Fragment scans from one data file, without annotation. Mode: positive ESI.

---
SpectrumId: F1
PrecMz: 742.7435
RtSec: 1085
m_z: [81.1044, 142.9482, 154.9418, 274.0574, 308.2088, 408.8207, 426.8294, 448.8098, 510.7669, 528.7783, 529.0460, 546.7888]
I: [4, 7, 3, 4, 4, 7, 16, 7, 44, 100, 4, 71]

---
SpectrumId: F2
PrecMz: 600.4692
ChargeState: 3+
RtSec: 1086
m_z: [133.0860, 164.9303, 177.1120, 284.8897, 382.8659, 386.8369, 404.8478, 415.2546, 502.8307, 600.4695, 819.6010, 1479.6179]
I: [12, 2, 4, 12, 3, 33, 100, 24, 3, 3, 2, 2]

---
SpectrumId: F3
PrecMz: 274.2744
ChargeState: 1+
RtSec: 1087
m_z: [218.7890, 274.2741]
I: [1, 100]

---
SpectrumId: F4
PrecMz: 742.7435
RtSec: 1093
m_z: [115.9237, 142.9482, 390.8085, 426.8297, 448.8130, 506.7929, 510.7692, 528.7777, 546.7874, 674.8296, 706.0529]
I: [4, 22, 7, 15, 6, 5, 52, 100, 62, 4, 4]

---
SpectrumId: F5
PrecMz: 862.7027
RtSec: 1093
m_z: [132.0668, 200.2314, 382.2578, 420.7299, 461.2841, 546.8568, 550.7580, 568.7696, 630.7310, 648.7306, 856.2358]
I: [22, 17, 18, 20, 21, 24, 36, 100, 33, 41, 25]

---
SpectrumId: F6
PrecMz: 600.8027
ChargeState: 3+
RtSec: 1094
m_z: [133.0856, 164.9303, 177.1120, 284.8884, 382.8663, 386.8369, 404.8472, 415.2539, 502.8244, 582.4815, 699.3406]
I: [8, 2, 3, 11, 3, 37, 100, 21, 3, 2, 2]

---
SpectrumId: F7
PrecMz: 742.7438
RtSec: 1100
m_z: [142.9483, 274.3023, 301.1029, 448.8103, 492.7561, 510.7661, 528.7786, 546.7906, 621.4918]
I: [9, 5, 5, 8, 8, 29, 100, 65, 6]

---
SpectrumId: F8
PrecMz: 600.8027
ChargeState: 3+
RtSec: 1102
m_z: [133.0856, 164.9295, 227.8586, 284.8892, 319.5717, 368.8287, 386.8382, 400.9314, 404.8478, 415.2557, 469.3257, 842.3669, 1003.9650, 1068.4023, 1162.8032]
I: [9, 3, 2, 10, 2, 3, 30, 3, 100, 10, 3, 3, 3, 3, 3]

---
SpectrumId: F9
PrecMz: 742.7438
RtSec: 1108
m_z: [69.1015, 264.2307, 426.8284, 448.8081, 510.7656, 528.7778, 543.8938, 545.9269, 546.7877, 604.4186]
I: [5, 6, 9, 7, 35, 100, 8, 7, 69, 7]

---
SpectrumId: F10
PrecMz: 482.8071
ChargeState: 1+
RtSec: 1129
m_z: [75.9907, 86.9265, 163.0333, 166.8342, 226.8826, 366.8185, 384.8293, 482.8014]
I: [2, 2, 3, 2, 2, 24, 100, 3]

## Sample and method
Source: Homo sapiens
Mass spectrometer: Thermo Q Exactive Orbitrap
Strain: 22Rv1
Material: prostate cancer cells
Extract: butanol-methanol 1:1
Genotype: THEM6 knockout 2 (CRISPR)
Sample: condition: 22rv1_T6_KO2; chromatography: Reversed phase; Acquity CSH C18 (100 x 2.1mm, 1.7um)
Study: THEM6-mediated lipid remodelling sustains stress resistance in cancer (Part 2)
